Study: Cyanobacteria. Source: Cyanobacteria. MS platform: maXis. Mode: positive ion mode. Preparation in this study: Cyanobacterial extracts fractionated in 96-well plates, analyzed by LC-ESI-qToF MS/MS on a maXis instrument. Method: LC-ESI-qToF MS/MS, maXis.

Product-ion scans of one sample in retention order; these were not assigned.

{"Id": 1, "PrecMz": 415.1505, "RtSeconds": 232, "mass_to_charge": [92.0585,99.0827,107.1073,115.0533,119.0854,120.0888,123.0451,130.0585,135.0785,147.0676,248.8722,318.8416,362.9745,413.2132], "intensity": [72,68,89,70,1000,195,68,66,158,67,74,74,67,84]}

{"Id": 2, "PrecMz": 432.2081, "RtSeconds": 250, "mass_to_charge": [90.9828,145.0899,197.0716,226.9936,230.8960,233.1818,234.1491,235.1491,299.1487,304.1848,385.1965,398.8611,405.0254,430.1883], "intensity": [689,770,716,784,662,648,1000,662,662,716,635,635,676,838]}

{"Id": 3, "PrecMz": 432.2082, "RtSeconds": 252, "mass_to_charge": [114.0543,132.9821,133.0808,185.9656,216.0559,234.1456,236.1544,275.1401,302.2202,318.2059,334.2613,338.1219,414.2303,415.2263], "intensity": [500,431,480,598,627,725,431,500,490,441,588,627,764,1000]}

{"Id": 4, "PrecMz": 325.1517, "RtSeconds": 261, "mass_to_charge": [127.0377,221.1483,223.1540,238.0663,267.2072,270.0338,273.1880,277.1801,285.2815,286.2779,303.2897,323.1701,323.2229,323.2527], "intensity": [328,427,222,239,232,218,297,1000,236,249,256,410,806,294]}

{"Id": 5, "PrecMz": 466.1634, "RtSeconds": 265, "mass_to_charge": [132.9866,231.9133,234.1469,235.1461,256.8848,257.9449,295.1864,311.1628,356.8843,361.9021,369.8923,414.8164,416.1267,466.1651], "intensity": [663,500,535,1000,558,523,581,523,500,547,663,558,604,895]}

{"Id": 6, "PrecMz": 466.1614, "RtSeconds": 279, "mass_to_charge": [208.8513,221.9703,234.1491,235.1423,247.9194,261.0587,317.2100,332.8303,332.9465,343.1881,386.2338,411.0005,432.5045,464.1951], "intensity": [225,236,1000,461,292,236,320,219,270,219,253,315,304,270]}

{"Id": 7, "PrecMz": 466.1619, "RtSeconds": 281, "mass_to_charge": [175.9572,189.0400,204.1356,212.1663,230.8938,234.1436,259.1329,277.2145,289.1833,376.3594,385.3385,403.8822,426.8981,464.2452], "intensity": [153,160,157,185,146,1000,150,157,192,160,181,181,160,164]}

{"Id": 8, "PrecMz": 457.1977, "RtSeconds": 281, "mass_to_charge": [205.0652,206.9116,220.1033,315.1505,328.0009,328.9567,369.2088,372.3011,392.3670,392.8757,394.7318,411.1941,439.2561,457.2040], "intensity": [724,793,948,759,828,724,690,742,690,707,690,707,690,1000]}

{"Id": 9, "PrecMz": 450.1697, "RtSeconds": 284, "mass_to_charge": [84.1096,123.0830,187.0532,219.1831,226.9494,230.9967,292.9351,324.6791,329.2817,407.8595,430.2435,434.2279,447.2435,448.3200], "intensity": [830,769,692,769,723,769,754,1000,815,692,784,738,738,738]}

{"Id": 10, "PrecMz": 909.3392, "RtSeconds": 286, "mass_to_charge": [234.1455,466.2321,467.2365,468.2304,469.2333], "intensity": [41,1000,282,351,76]}

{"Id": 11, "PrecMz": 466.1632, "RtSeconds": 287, "mass_to_charge": [234.1463,235.1487,464.2222], "intensity": [1000,140,94]}

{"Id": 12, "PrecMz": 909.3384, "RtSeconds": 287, "mass_to_charge": [234.1469,466.2329,467.2351,468.2309,469.2330], "intensity": [51,1000,267,306,64]}

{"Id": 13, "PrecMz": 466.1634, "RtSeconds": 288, "mass_to_charge": [234.1459,235.1495,463.2247,463.7276,464.2210], "intensity": [1000,135,120,126,175]}

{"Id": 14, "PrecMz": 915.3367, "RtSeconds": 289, "mass_to_charge": [234.1462,466.2327,467.2357,468.2307,469.2336,470.2362], "intensity": [77,677,326,1000,324,66]}

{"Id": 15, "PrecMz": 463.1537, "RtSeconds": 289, "mass_to_charge": [231.1378,234.1457,235.1490,242.1012,255.0768,347.1819,347.6794,448.2185], "intensity": [28,1000,68,47,21,22,25,25]}

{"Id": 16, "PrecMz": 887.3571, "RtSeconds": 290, "mass_to_charge": [139.1105,156.1377,203.1090,211.0863,271.1078,273.1068,288.1341,426.2388,427.2424,428.2374,444.2480,445.2541,446.2465,447.2536], "intensity": [59,151,66,64,164,95,69,1000,196,351,675,170,234,56]}

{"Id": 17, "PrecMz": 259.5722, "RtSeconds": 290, "mass_to_charge": [122.1069,165.0216,167.0475,170.0237,193.0948,194.0823,197.9758,203.0387,227.0605,242.1018,244.1394,246.9945,251.1109,257.0986], "intensity": [417,396,432,396,410,676,432,453,381,979,518,403,1000,568]}

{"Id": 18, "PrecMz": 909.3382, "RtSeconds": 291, "mass_to_charge": [234.1456,466.2339,467.2359,468.2307,469.2335], "intensity": [43,1000,251,306,64]}

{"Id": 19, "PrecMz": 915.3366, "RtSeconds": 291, "mass_to_charge": [234.1458,466.2321,467.2360,468.2307,469.2326,470.2358], "intensity": [62,690,377,1000,354,51]}

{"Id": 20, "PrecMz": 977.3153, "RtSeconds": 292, "mass_to_charge": [291.0520,314.0707,391.2370,408.2084,414.2552,466.2334,467.2364,468.2297,528.2036,529.2090,532.1992,534.2217,535.2220,537.2313], "intensity": [63,48,60,64,49,1000,169,271,173,84,50,202,74,81]}

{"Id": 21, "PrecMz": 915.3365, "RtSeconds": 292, "mass_to_charge": [234.1461,466.2320,467.2356,468.2305,469.2330,470.2354], "intensity": [82,670,354,1000,384,62]}

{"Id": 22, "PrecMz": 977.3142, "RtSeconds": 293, "mass_to_charge": [234.0257,288.0817,320.9503,390.2046,391.1982,408.2180,457.5412,466.2304,467.2334,468.2318,534.2175,580.7017,655.0792,701.8605], "intensity": [96,91,89,152,112,83,83,1000,238,248,252,83,87,87]}

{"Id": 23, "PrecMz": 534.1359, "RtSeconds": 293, "mass_to_charge": [130.9617,135.0030,218.9744,234.1433,278.1303,397.1720,427.7053,430.8514,466.2331,467.2340,468.2309,469.2271,485.6946,514.3148], "intensity": [70,98,66,247,67,66,70,85,1000,186,195,70,75,69]}

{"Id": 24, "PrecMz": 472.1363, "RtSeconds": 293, "mass_to_charge": [158.9658,159.1214,175.1112,212.1699,219.0745,229.0775,234.1440,235.1489,333.2013,336.0883,414.6687,468.2339,469.2314,470.2351], "intensity": [62,60,56,57,55,56,251,60,55,60,55,130,1000,488]}

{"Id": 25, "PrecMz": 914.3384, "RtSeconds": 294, "mass_to_charge": [234.1444,235.1517,299.2158,466.2318,467.1693,467.2358,468.2305,469.2344,470.2366], "intensity": [96,30,21,831,21,488,1000,250,52]}

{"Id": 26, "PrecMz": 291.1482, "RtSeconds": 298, "mass_to_charge": [122.0938,144.0952,151.1064,160.1333,169.1945,177.9006,199.1651,206.9492,214.1211,220.8631,273.2147,274.9532,279.1136,289.1251], "intensity": [301,237,269,1000,250,301,256,231,321,276,442,308,269,250]}

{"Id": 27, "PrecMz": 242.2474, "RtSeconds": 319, "mass_to_charge": [151.0108,162.9731,163.9725,164.9756,166.0919,180.9812,209.7958,217.9416,218.1179], "intensity": [225,1000,188,164,197,451,183,193,207]}

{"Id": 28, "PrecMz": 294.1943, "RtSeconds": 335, "mass_to_charge": [143.9786,149.0271,160.1352,167.0353,207.0042,217.0826,218.9397,219.1782,226.9502,236.9122,251.9225,274.2241,292.1502,292.1972], "intensity": [354,386,1000,347,362,339,354,347,362,394,473,654,441,465]}

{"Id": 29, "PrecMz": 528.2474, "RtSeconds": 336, "mass_to_charge": [255.1515,270.9789,274.1693,288.8837,292.8650,302.2100,329.2508,330.2068,362.2325,379.2315,391.2305,468.3096,469.3152,526.2155], "intensity": [500,467,489,544,478,772,533,718,956,478,1000,522,587,576]}

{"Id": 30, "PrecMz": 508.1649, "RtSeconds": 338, "mass_to_charge": [156.1365,212.1641,224.2011,280.2260,281.2280,410.3015,411.2989,428.3178,429.3172,446.3283,448.2186,450.2125,470.3257,488.3307], "intensity": [432,323,365,427,333,672,380,1000,610,912,615,385,448,792]}
